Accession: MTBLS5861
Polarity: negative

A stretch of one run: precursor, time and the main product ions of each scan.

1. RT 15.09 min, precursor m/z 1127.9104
• 782.651, 12
• 783.654, 10
• 800.662, 12
• 801.668, 11
• 810.681, 16
• 811.686, 10
• 827.684, 7
• 828.691, 18
• 829.697, 11
• 1066.921, 84
• 1067.927, 97
• 1068.932, 36
• 1069.936, 10
• 1127.907, 100

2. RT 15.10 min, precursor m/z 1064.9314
• 646.617, 19
• 780.638, 57
• 781.643, 34
• 782.652, 35
• 798.649, 59
• 799.653, 38
• 800.662, 36
• 808.670, 91
• 809.673, 59
• 810.681, 43
• 826.681, 100
• 827.684, 63
• 828.693, 43
• 829.697, 17

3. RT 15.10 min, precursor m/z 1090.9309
• 281.249, 10
• 383.354, 8
• 646.617, 13
• 806.654, 12
• 807.658, 7
• 808.669, 67
• 809.674, 41
• 810.679, 17
• 824.666, 11
• 825.668, 6
• 826.680, 67
• 827.684, 43
• 828.689, 18
• 1090.927, 100

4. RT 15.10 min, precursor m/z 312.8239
• 126.905, 100
• 172.019, 1
• 199.030, 4
• 227.062, 3
• 229.041, 2
• 255.234, 2
• 271.052, 16
• 272.055, 2

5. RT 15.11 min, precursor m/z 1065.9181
• 780.638, 21
• 781.642, 22
• 782.652, 28
• 798.649, 23
• 799.652, 22
• 800.663, 30
• 808.670, 31
• 809.673, 37
• 810.682, 33
• 811.687, 14
• 826.680, 34
• 827.683, 39
• 828.693, 36
• 1065.915, 100

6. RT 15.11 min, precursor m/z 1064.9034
• 780.638, 31
• 781.641, 19
• 782.652, 22
• 798.649, 34
• 799.653, 18
• 800.663, 24
• 808.669, 48
• 809.674, 32
• 810.682, 27
• 826.680, 56
• 827.684, 34
• 828.693, 28
• 829.698, 10
• 1064.911, 100

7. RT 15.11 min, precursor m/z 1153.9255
• 808.669, 14
• 809.671, 14
• 810.679, 21
• 811.684, 12
• 826.679, 16
• 827.683, 12
• 828.690, 20
• 829.694, 12
• 1064.911, 20
• 1065.913, 13
• 1092.937, 86
• 1093.942, 100
• 1094.946, 40
• 1153.923, 96

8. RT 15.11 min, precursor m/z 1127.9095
• 782.653, 14
• 783.656, 12
• 800.663, 14
• 801.667, 13
• 810.682, 15
• 811.688, 12
• 828.694, 14
• 829.698, 13
• 830.704, 4
• 1066.923, 69
• 1067.928, 100
• 1068.933, 43
• 1069.935, 12
• 1127.907, 47

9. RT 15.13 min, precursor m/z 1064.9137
• 780.638, 30
• 781.643, 19
• 782.653, 39
• 798.649, 31
• 799.651, 17
• 800.664, 39
• 808.670, 45
• 809.673, 29
• 810.683, 37
• 826.680, 46
• 827.685, 31
• 828.695, 42
• 829.698, 19
• 1064.911, 100

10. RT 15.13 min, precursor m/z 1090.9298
• 281.249, 11
• 383.354, 8
• 646.616, 13
• 806.654, 9
• 808.669, 66
• 809.673, 40
• 810.681, 29
• 811.689, 9
• 824.664, 9
• 826.680, 69
• 827.684, 44
• 828.692, 28
• 829.699, 10
• 1090.927, 100

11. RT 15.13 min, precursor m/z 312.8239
• 126.905, 100
• 172.018, 1
• 199.030, 3
• 227.062, 4
• 229.041, 2
• 255.234, 2
• 271.051, 12
• 272.055, 2

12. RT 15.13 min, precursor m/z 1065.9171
• 782.653, 59
• 783.656, 32
• 799.654, 25
• 800.663, 62
• 801.668, 35
• 808.670, 31
• 809.674, 35
• 810.683, 56
• 811.688, 29
• 826.681, 34
• 827.684, 37
• 828.695, 62
• 829.700, 35
• 1065.915, 100

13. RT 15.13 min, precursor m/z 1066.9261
• 255.233, 12
• 281.249, 10
• 283.264, 18
• 782.653, 37
• 783.656, 20
• 800.664, 43
• 801.668, 24
• 809.674, 12
• 810.684, 36
• 811.687, 19
• 827.684, 12
• 828.694, 38
• 829.698, 22
• 1066.925, 100

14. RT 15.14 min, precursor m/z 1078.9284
• 255.233, 5
• 283.265, 6
• 632.601, 7
• 794.654, 36
• 795.657, 23
• 796.663, 9
• 812.665, 39
• 813.668, 25
• 814.673, 8
• 822.686, 7
• 823.690, 5
• 840.695, 8
• 841.699, 6
• 1078.925, 100

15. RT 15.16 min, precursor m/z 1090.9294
• 281.249, 14
• 383.354, 11
• 646.616, 15
• 782.653, 15
• 800.663, 15
• 808.669, 71
• 809.673, 45
• 810.683, 56
• 811.688, 21
• 826.680, 76
• 827.684, 46
• 828.694, 57
• 829.698, 25
• 1090.927, 100

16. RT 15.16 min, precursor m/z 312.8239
• 126.905, 100
• 126.981, 1
• 172.019, 1
• 173.999, 1
• 185.050, 1
• 199.030, 3
• 227.062, 4
• 229.041, 4
• 255.233, 2
• 271.052, 18
• 272.058, 1

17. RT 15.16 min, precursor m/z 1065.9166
• 255.233, 29
• 281.249, 33
• 283.264, 41
• 782.653, 93
• 783.657, 43
• 800.664, 100
• 801.667, 55
• 809.672, 23
• 810.684, 71
• 811.690, 41
• 827.684, 25
• 828.695, 86
• 829.701, 46
• 1065.914, 69

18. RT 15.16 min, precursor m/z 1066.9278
• 255.234, 15
• 281.249, 14
• 283.264, 23
• 782.654, 40
• 783.657, 24
• 784.661, 8
• 800.664, 46
• 801.667, 28
• 802.670, 8
• 810.685, 33
• 811.689, 21
• 828.695, 38
• 829.700, 24
• 1066.926, 100

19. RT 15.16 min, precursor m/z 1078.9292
• 283.264, 7
• 369.338, 5
• 632.602, 9
• 794.654, 48
• 795.657, 29
• 796.661, 10
• 812.665, 48
• 813.669, 31
• 814.673, 9
• 822.685, 9
• 823.691, 6
• 840.698, 9
• 841.699, 6
• 1078.926, 100

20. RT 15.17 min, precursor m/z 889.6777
• 255.233, 5
• 283.264, 100
• 284.268, 19
• 648.624, 1
• 827.685, 1
• 828.690, 10
• 829.695, 8
• 830.702, 2
• 831.661, 4
• 832.663, 3
• 833.663, 1
• 889.673, 7

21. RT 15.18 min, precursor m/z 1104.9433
• 255.233, 18
• 283.264, 6
• 782.653, 6
• 792.675, 25
• 794.654, 9
• 795.655, 5
• 810.685, 27
• 812.667, 8
• 813.668, 6
• 822.688, 7
• 840.694, 8
• 841.698, 5
• 1048.916, 100
• 1104.938, 41

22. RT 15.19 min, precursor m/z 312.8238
• 126.905, 100
• 126.971, 1
• 172.019, 1
• 173.999, 1
• 199.029, 2
• 227.062, 4
• 229.040, 1
• 255.236, 1
• 271.052, 11

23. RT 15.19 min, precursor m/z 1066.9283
• 255.234, 18
• 281.249, 28
• 283.264, 32
• 620.599, 9
• 782.654, 43
• 783.659, 24
• 800.664, 48
• 801.668, 30
• 810.685, 34
• 811.689, 21
• 828.696, 37
• 829.699, 23
• 830.703, 9
• 1066.927, 100

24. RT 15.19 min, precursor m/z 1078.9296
• 283.265, 8
• 369.339, 5
• 632.600, 7
• 794.655, 46
• 795.658, 29
• 796.661, 10
• 812.665, 51
• 813.668, 32
• 814.671, 10
• 822.685, 9
• 823.689, 6
• 840.695, 11
• 841.700, 6
• 1078.926, 100

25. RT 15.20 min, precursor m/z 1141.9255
• 255.234, 5
• 795.658, 5
• 796.660, 10
• 797.669, 4
• 813.669, 5
• 814.670, 8
• 815.674, 4
• 1066.929, 7
• 1067.933, 6
• 1070.854, 7
• 1080.935, 49
• 1081.937, 39
• 1082.943, 12
• 1141.923, 100

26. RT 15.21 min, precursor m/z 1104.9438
• 255.233, 17
• 648.633, 5
• 764.644, 7
• 782.654, 6
• 792.673, 24
• 794.655, 7
• 810.686, 27
• 812.664, 6
• 822.683, 7
• 823.689, 6
• 840.694, 8
• 841.700, 6
• 1048.916, 100
• 1104.940, 35

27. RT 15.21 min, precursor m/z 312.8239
• 126.905, 100
• 172.019, 2
• 173.999, 2
• 199.030, 4
• 211.030, 1
• 227.062, 4
• 229.042, 2
• 255.234, 3
• 271.052, 15
• 272.054, 1

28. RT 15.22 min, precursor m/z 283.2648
• 116.928, 2
• 123.973, 1
• 126.906, 5
• 157.988, 1
• 167.962, 2
• 178.806, 2
• 212.204, 1
• 223.032, 3
• 224.031, 2
• 239.236, 1
• 242.001, 2
• 243.051, 1
• 267.077, 1
• 283.265, 100

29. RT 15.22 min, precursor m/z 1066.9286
• 255.233, 21
• 281.249, 42
• 283.264, 52
• 309.280, 11
• 782.654, 49
• 783.656, 28
• 800.664, 50
• 801.669, 32
• 802.671, 11
• 810.685, 33
• 811.689, 23
• 828.695, 36
• 829.700, 22
• 1066.928, 100

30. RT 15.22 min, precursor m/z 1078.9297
• 283.264, 9
• 369.338, 6
• 632.600, 11
• 794.654, 54
• 795.657, 31
• 796.662, 12
• 812.664, 53
• 813.668, 34
• 814.673, 11
• 822.684, 10
• 823.690, 7
• 840.697, 13
• 841.698, 6
• 1078.927, 100

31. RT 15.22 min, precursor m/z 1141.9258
• 795.660, 6
• 796.660, 8
• 797.663, 5
• 813.670, 6
• 814.673, 10
• 815.674, 4
• 1066.922, 5
• 1070.851, 7
• 1071.858, 4
• 1080.935, 45
• 1081.939, 37
• 1082.946, 9
• 1083.948, 4
• 1141.923, 100

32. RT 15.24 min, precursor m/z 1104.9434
• 255.232, 15
• 283.264, 5
• 648.632, 5
• 764.644, 5
• 782.653, 7
• 792.675, 25
• 810.685, 29
• 812.665, 5
• 822.683, 7
• 823.688, 5
• 840.696, 7
• 841.698, 5
• 1048.916, 100
• 1104.940, 25

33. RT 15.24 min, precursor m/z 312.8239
• 126.905, 100
• 126.968, 1
• 126.981, 1
• 172.020, 2
• 173.998, 2
• 199.030, 4
• 211.032, 1
• 227.062, 4
• 229.042, 2
• 255.232, 2
• 271.052, 18
• 272.054, 2

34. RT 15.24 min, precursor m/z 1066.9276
• 255.234, 21
• 281.249, 52
• 283.264, 51
• 284.269, 12
• 309.280, 12
• 782.655, 46
• 783.658, 25
• 800.664, 43
• 801.669, 26
• 810.685, 28
• 811.690, 16
• 828.696, 33
• 829.698, 22
• 1066.927, 100

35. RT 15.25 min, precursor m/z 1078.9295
• 283.264, 9
• 369.338, 5
• 632.600, 12
• 794.655, 52
• 795.658, 34
• 796.664, 13
• 812.665, 52
• 813.667, 28
• 814.674, 13
• 822.689, 7
• 823.688, 5
• 840.696, 10
• 841.700, 7
• 1078.928, 100

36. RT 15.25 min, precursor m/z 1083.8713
• 227.202, 5
• 255.233, 98
• 256.236, 18
• 283.264, 100
• 284.268, 21
• 311.296, 23
• 312.301, 6
• 757.588, 6
• 785.617, 7
• 786.619, 6
• 1023.848, 17
• 1024.850, 17
• 1025.856, 7
• 1083.869, 25

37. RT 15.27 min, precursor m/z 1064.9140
• 255.233, 27
• 281.248, 53
• 283.264, 57
• 780.639, 31
• 782.654, 50
• 798.651, 31
• 800.662, 51
• 808.670, 43
• 809.672, 28
• 810.682, 40
• 826.682, 42
• 827.685, 30
• 828.695, 41
• 1064.912, 100

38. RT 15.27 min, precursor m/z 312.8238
• 126.905, 100
• 126.981, 1
• 172.018, 1
• 199.030, 3
• 227.062, 2
• 229.040, 1
• 255.233, 1
• 271.052, 10

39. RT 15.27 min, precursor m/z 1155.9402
• 809.674, 7
• 810.677, 11
• 811.682, 7
• 827.683, 5
• 828.687, 10
• 829.691, 5
• 1064.908, 3
• 1065.913, 3
• 1066.926, 5
• 1093.947, 4
• 1094.950, 40
• 1095.953, 37
• 1096.954, 8
• 1155.938, 100

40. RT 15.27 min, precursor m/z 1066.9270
• 255.233, 23
• 281.249, 57
• 283.265, 59
• 782.653, 36
• 783.656, 18
• 800.665, 45
• 801.669, 21
• 809.675, 14
• 810.685, 28
• 811.688, 15
• 827.682, 12
• 828.695, 31
• 829.701, 15
• 1066.924, 100

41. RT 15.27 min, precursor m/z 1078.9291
• 283.264, 10
• 632.599, 11
• 794.655, 58
• 795.659, 33
• 796.666, 20
• 797.671, 9
• 812.665, 62
• 813.669, 34
• 814.675, 22
• 815.683, 7
• 822.689, 9
• 840.698, 8
• 841.699, 7
• 1078.927, 100

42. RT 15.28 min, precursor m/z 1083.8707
• 227.202, 5
• 255.233, 98
• 256.237, 23
• 283.265, 100
• 284.268, 20
• 311.296, 21
• 312.299, 5
• 757.586, 6
• 785.617, 8
• 786.618, 6
• 1023.848, 19
• 1024.852, 14
• 1025.856, 7
• 1083.870, 31

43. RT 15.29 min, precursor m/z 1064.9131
• 281.249, 34
• 283.265, 36
• 780.638, 35
• 782.653, 27
• 798.649, 43
• 799.652, 22
• 800.664, 33
• 808.669, 45
• 809.673, 25
• 810.682, 24
• 826.681, 46
• 827.683, 30
• 828.691, 23
• 1064.912, 100

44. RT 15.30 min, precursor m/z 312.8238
• 126.905, 100
• 126.981, 1
• 172.019, 1
• 173.998, 1
• 199.031, 3
• 227.063, 4
• 229.040, 2
• 255.233, 2
• 271.052, 13

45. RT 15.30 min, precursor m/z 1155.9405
• 808.669, 3
• 809.672, 6
• 810.678, 10
• 811.678, 5
• 826.680, 2
• 827.681, 6
• 828.688, 9
• 829.691, 3
• 1093.947, 4
• 1094.948, 45
• 1095.954, 36
• 1096.957, 9
• 1097.959, 2
• 1155.939, 100

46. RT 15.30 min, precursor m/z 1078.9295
• 283.263, 16
• 369.338, 8
• 632.600, 12
• 794.654, 58
• 795.657, 33
• 796.665, 35
• 797.673, 18
• 812.666, 56
• 813.669, 38
• 814.678, 34
• 815.684, 20
• 822.688, 10
• 840.694, 12
• 1078.927, 100

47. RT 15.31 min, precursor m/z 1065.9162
• 281.249, 41
• 283.265, 43
• 780.637, 22
• 781.643, 23
• 782.650, 25
• 798.650, 24
• 799.652, 23
• 800.662, 32
• 808.670, 26
• 809.674, 37
• 826.680, 29
• 827.685, 33
• 828.694, 26
• 1065.914, 100

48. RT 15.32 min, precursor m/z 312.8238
• 126.905, 100
• 126.981, 1
• 172.020, 1
• 199.030, 3
• 227.061, 3
• 229.042, 1
• 255.234, 2
• 271.052, 12
• 272.055, 1

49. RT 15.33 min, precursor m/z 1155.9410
• 808.670, 2
• 809.674, 6
• 810.677, 10
• 811.678, 4
• 827.685, 6
• 828.687, 9
• 829.689, 4
• 1093.948, 4
• 1094.949, 44
• 1095.143, 2
• 1095.953, 37
• 1096.956, 9
• 1097.959, 2
• 1155.939, 100

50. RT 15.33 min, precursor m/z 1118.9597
• 646.617, 7
• 780.639, 8
• 798.650, 8
• 806.656, 9
• 808.669, 37
• 809.674, 23
• 810.677, 8
• 824.665, 10
• 826.680, 41
• 827.685, 23
• 828.688, 6
• 834.684, 6
• 1062.933, 18
• 1118.958, 100

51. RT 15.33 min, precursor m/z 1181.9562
• 780.638, 4
• 808.668, 32
• 809.674, 19
• 810.678, 10
• 826.681, 37
• 827.685, 16
• 828.685, 6
• 1092.942, 77
• 1093.948, 56
• 1094.949, 7
• 1120.963, 40
• 1121.968, 35
• 1122.973, 9
• 1181.955, 100

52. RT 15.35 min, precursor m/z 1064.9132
• 255.233, 19
• 281.249, 17
• 283.264, 28
• 780.639, 43
• 781.641, 23
• 798.648, 36
• 799.654, 31
• 800.661, 14
• 808.670, 52
• 809.671, 38
• 810.678, 17
• 826.681, 45
• 827.683, 32
• 1064.912, 100

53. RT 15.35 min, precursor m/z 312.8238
• 126.905, 100
• 126.981, 1
• 172.019, 1
• 199.031, 4
• 227.061, 3
• 229.042, 1
• 255.233, 2
• 271.052, 11
• 272.054, 1

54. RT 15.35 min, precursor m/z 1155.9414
• 808.673, 3
• 809.673, 7
• 810.678, 11
• 811.680, 5
• 826.683, 2
• 827.683, 6
• 828.686, 11
• 829.690, 5
• 1093.947, 5
• 1094.949, 46
• 1095.952, 36
• 1096.957, 9
• 1097.961, 2
• 1155.939, 100

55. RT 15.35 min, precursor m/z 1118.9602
• 309.280, 6
• 646.616, 7
• 780.638, 8
• 798.648, 8
• 806.654, 9
• 808.669, 39
• 809.673, 24
• 810.677, 8
• 824.665, 8
• 826.680, 41
• 827.684, 25
• 828.687, 6
• 1062.932, 11
• 1118.958, 100

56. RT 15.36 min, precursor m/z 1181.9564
• 808.669, 36
• 809.672, 16
• 810.677, 8
• 826.680, 34
• 827.682, 16
• 828.689, 8
• 1092.944, 73
• 1093.947, 49
• 1094.950, 9
• 1119.964, 5
• 1120.965, 46
• 1121.969, 41
• 1122.971, 9
• 1181.955, 100

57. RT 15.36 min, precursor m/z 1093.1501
• 113.024, 5
• 283.265, 12
• 383.354, 11
• 646.616, 18
• 647.621, 9
• 780.638, 7
• 798.649, 7
• 799.653, 6
• 808.670, 100
• 809.674, 64
• 810.677, 20
• 826.681, 98
• 827.685, 66
• 828.687, 21

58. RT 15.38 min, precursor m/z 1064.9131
• 255.233, 31
• 283.265, 26
• 780.639, 35
• 781.644, 25
• 782.647, 21
• 798.651, 32
• 799.654, 18
• 808.671, 61
• 809.673, 36
• 810.679, 18
• 826.680, 36
• 827.687, 21
• 828.691, 16
• 1064.910, 100

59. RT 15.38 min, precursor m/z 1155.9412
• 808.670, 2
• 809.672, 6
• 810.676, 10
• 811.679, 4
• 826.681, 2
• 827.683, 6
• 828.686, 10
• 829.691, 4
• 1093.949, 4
• 1094.949, 46
• 1095.953, 36
• 1096.955, 9
• 1098.951, 2
• 1155.939, 100

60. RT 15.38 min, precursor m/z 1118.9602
• 309.280, 7
• 780.639, 8
• 798.651, 7
• 806.654, 6
• 808.669, 43
• 809.674, 24
• 810.678, 10
• 824.666, 8
• 826.680, 43
• 827.684, 28
• 828.689, 8
• 854.712, 7
• 1062.933, 11
• 1118.958, 100

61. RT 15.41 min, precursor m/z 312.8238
• 126.905, 100
• 126.981, 1
• 173.999, 1
• 199.030, 3
• 227.062, 3
• 229.041, 2
• 255.234, 2
• 271.052, 12
• 272.054, 2
• 312.826, 1

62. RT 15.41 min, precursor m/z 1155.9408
• 808.671, 2
• 809.674, 6
• 810.677, 10
• 811.680, 5
• 827.682, 6
• 828.687, 9
• 829.691, 5
• 1093.948, 4
• 1094.949, 43
• 1095.953, 36
• 1096.957, 11
• 1097.962, 2
• 1098.953, 2
• 1155.938, 100

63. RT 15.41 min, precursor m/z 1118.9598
• 309.279, 9
• 646.617, 7
• 780.638, 7
• 806.654, 7
• 808.670, 42
• 809.673, 24
• 810.676, 11
• 826.680, 42
• 827.682, 25
• 828.687, 9
• 836.701, 7
• 854.711, 7
• 1062.935, 17
• 1118.957, 100

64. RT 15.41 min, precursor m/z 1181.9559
• 646.620, 6
• 808.670, 34
• 809.675, 16
• 810.676, 8
• 826.681, 32
• 827.683, 17
• 828.691, 7
• 1092.942, 70
• 1093.947, 52
• 1094.949, 8
• 1120.965, 44
• 1121.970, 45
• 1122.974, 19
• 1181.955, 100

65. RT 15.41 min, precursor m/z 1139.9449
• 283.265, 15
• 284.268, 12
• 793.678, 8
• 794.682, 15
• 796.673, 9
• 811.688, 10
• 812.690, 16
• 814.679, 8
• 1078.952, 44
• 1079.955, 42
• 1080.948, 41
• 1081.948, 24
• 1082.948, 11
• 1139.943, 100

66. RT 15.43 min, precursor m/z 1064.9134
• 255.233, 79
• 256.237, 15
• 283.264, 50
• 628.605, 31
• 629.609, 19
• 780.640, 38
• 781.642, 30
• 782.647, 21
• 798.647, 15
• 808.669, 100
• 809.674, 60
• 810.678, 27
• 826.682, 19
• 1064.911, 94

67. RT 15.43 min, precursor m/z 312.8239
• 126.905, 100
• 126.981, 1
• 172.020, 1
• 173.998, 2
• 199.030, 3
• 227.062, 3
• 229.041, 2
• 255.232, 2
• 271.051, 14

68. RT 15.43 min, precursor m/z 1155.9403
• 283.264, 3
• 808.669, 5
• 809.672, 8
• 810.678, 13
• 811.686, 6
• 827.685, 5
• 828.690, 13
• 829.693, 8
• 1093.944, 4
• 1094.950, 46
• 1095.956, 49
• 1096.963, 16
• 1097.961, 4
• 1155.938, 100

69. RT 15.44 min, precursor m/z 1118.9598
• 309.280, 8
• 646.617, 8
• 780.637, 8
• 808.669, 43
• 809.672, 27
• 810.682, 14
• 826.681, 42
• 827.685, 28
• 828.689, 14
• 836.702, 9
• 854.713, 10
• 855.715, 8
• 1062.932, 24
• 1118.959, 100

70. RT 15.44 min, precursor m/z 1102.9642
• 309.280, 75
• 311.296, 100
• 312.299, 24
• 646.617, 14
• 790.659, 42
• 791.666, 34
• 792.670, 27
• 808.668, 66
• 809.674, 41
• 810.680, 41
• 811.688, 29
• 822.687, 18
• 840.696, 22
• 1102.963, 94

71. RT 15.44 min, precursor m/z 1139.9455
• 283.265, 19
• 284.268, 10
• 793.678, 9
• 794.681, 15
• 811.688, 9
• 812.693, 16
• 813.685, 12
• 814.687, 6
• 1078.954, 52
• 1079.955, 51
• 1080.944, 31
• 1081.946, 18
• 1082.953, 6
• 1139.943, 100

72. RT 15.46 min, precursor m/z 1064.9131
• 255.233, 94
• 256.236, 14
• 283.264, 63
• 284.267, 14
• 600.573, 21
• 628.606, 43
• 629.609, 23
• 780.638, 49
• 781.642, 23
• 782.648, 22
• 808.671, 100
• 809.674, 76
• 810.678, 22
• 1064.911, 87

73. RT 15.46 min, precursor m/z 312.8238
• 126.905, 100
• 126.971, 1
• 126.981, 1
• 173.998, 1
• 199.030, 3
• 227.062, 4
• 229.040, 1
• 255.233, 2
• 271.052, 12
• 272.056, 1

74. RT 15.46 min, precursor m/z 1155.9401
• 808.669, 5
• 809.674, 7
• 810.681, 16
• 811.686, 13
• 812.693, 6
• 827.684, 5
• 828.690, 17
• 829.696, 13
• 830.703, 5
• 1094.954, 61
• 1095.958, 74
• 1096.961, 28
• 1097.962, 8
• 1155.939, 100

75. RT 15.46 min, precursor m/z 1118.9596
• 283.265, 10
• 778.658, 8
• 780.636, 9
• 806.656, 10
• 808.670, 47
• 809.674, 28
• 810.682, 20
• 826.680, 45
• 827.684, 26
• 828.693, 20
• 836.701, 14
• 854.710, 12
• 1062.934, 37
• 1118.958, 100

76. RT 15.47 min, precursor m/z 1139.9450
• 255.234, 6
• 283.265, 25
• 284.268, 15
• 793.681, 9
• 794.676, 22
• 795.674, 12
• 811.687, 11
• 812.694, 21
• 813.685, 12
• 1078.952, 65
• 1079.950, 57
• 1080.944, 36
• 1081.947, 12
• 1139.944, 100

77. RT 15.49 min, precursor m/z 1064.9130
• 179.056, 18
• 255.234, 76
• 256.236, 15
• 283.265, 59
• 284.268, 13
• 628.605, 27
• 629.610, 16
• 780.638, 51
• 781.643, 32
• 782.648, 20
• 808.670, 100
• 809.673, 65
• 810.680, 24
• 1064.914, 80

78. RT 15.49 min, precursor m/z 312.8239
• 126.905, 100
• 126.969, 1
• 172.019, 1
• 173.999, 1
• 199.029, 2
• 227.062, 4
• 229.041, 1
• 255.234, 2
• 271.052, 11
• 272.055, 1

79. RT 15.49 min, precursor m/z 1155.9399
• 801.666, 4
• 808.670, 4
• 809.674, 6
• 810.684, 21
• 811.691, 20
• 812.690, 6
• 828.695, 19
• 829.698, 17
• 830.702, 6
• 1094.956, 64
• 1095.960, 100
• 1096.966, 49
• 1097.966, 12
• 1155.939, 64

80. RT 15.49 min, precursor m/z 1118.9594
• 778.662, 15
• 782.652, 15
• 808.671, 51
• 809.672, 26
• 810.683, 38
• 811.692, 16
• 826.681, 50
• 827.683, 28
• 828.697, 35
• 829.702, 16
• 836.703, 19
• 854.715, 14
• 1062.931, 47
• 1118.958, 100

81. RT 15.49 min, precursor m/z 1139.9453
• 255.232, 7
• 283.265, 18
• 284.267, 10
• 793.675, 7
• 794.673, 18
• 795.664, 11
• 811.687, 8
• 812.687, 26
• 813.704, 8
• 1078.953, 58
• 1079.947, 75
• 1080.947, 33
• 1081.954, 14
• 1139.944, 100

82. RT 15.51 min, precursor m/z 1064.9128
• 255.233, 76
• 256.236, 13
• 283.265, 66
• 600.573, 12
• 628.606, 30
• 629.609, 13
• 780.638, 45
• 781.642, 29
• 782.649, 17
• 808.671, 100
• 809.674, 60
• 810.679, 21
• 826.680, 12
• 1064.913, 73

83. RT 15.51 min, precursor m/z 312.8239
• 126.905, 100
• 126.981, 1
• 172.019, 2
• 173.998, 2
• 199.031, 3
• 227.062, 3
• 229.041, 2
• 255.232, 3
• 271.052, 12
• 272.055, 2

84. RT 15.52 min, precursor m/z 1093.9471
• 281.249, 25
• 283.264, 44
• 309.280, 23
• 311.296, 30
• 337.312, 24
• 808.672, 30
• 809.674, 38
• 810.685, 98
• 811.689, 47
• 826.681, 31
• 827.685, 42
• 828.696, 100
• 829.699, 49
• 1093.945, 75

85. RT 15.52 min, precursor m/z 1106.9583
• 255.233, 27
• 283.264, 14
• 792.676, 19
• 793.678, 9
• 794.656, 11
• 812.664, 14
• 822.687, 22
• 823.688, 13
• 840.697, 19
• 841.701, 15
• 1048.917, 41
• 1049.920, 27
• 1050.927, 11
• 1106.956, 100

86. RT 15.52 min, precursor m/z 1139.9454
• 255.234, 14
• 283.264, 34
• 284.267, 16
• 794.672, 28
• 795.655, 15
• 795.692, 11
• 811.691, 11
• 812.694, 33
• 813.667, 9
• 813.704, 17
• 1078.950, 79
• 1079.952, 100
• 1080.951, 51
• 1139.943, 95

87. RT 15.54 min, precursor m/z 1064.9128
• 255.233, 68
• 256.235, 12
• 283.264, 81
• 284.267, 16
• 311.295, 14
• 600.573, 15
• 628.606, 34
• 629.612, 15
• 780.637, 43
• 781.642, 26
• 808.669, 100
• 809.674, 54
• 810.682, 23
• 1064.912, 66

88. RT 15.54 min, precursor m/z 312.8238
• 126.905, 100
• 126.981, 1
• 174.000, 2
• 199.031, 3
• 227.062, 4
• 229.041, 2
• 255.234, 2
• 271.052, 15
• 272.057, 2

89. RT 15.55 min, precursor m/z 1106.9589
• 255.233, 23
• 283.265, 15
• 792.677, 16
• 794.654, 19
• 795.660, 9
• 812.666, 17
• 813.668, 9
• 822.685, 29
• 823.688, 18
• 840.695, 24
• 841.699, 15
• 1048.917, 26
• 1049.919, 20
• 1106.957, 100

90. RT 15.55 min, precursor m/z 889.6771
• 283.265, 14
• 699.564, 20
• 700.571, 12
• 741.610, 23
• 742.611, 11
• 798.646, 7
• 799.655, 10
• 828.691, 66
• 829.695, 48
• 830.704, 13
• 831.660, 100
• 832.663, 68
• 833.662, 29
• 889.676, 72

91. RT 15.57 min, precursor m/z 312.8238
• 126.905, 100
• 126.966, 1
• 126.981, 1
• 127.013, 1
• 172.020, 1
• 173.999, 2
• 199.030, 3
• 227.062, 5
• 229.041, 3
• 255.234, 2
• 271.052, 17
• 272.058, 1
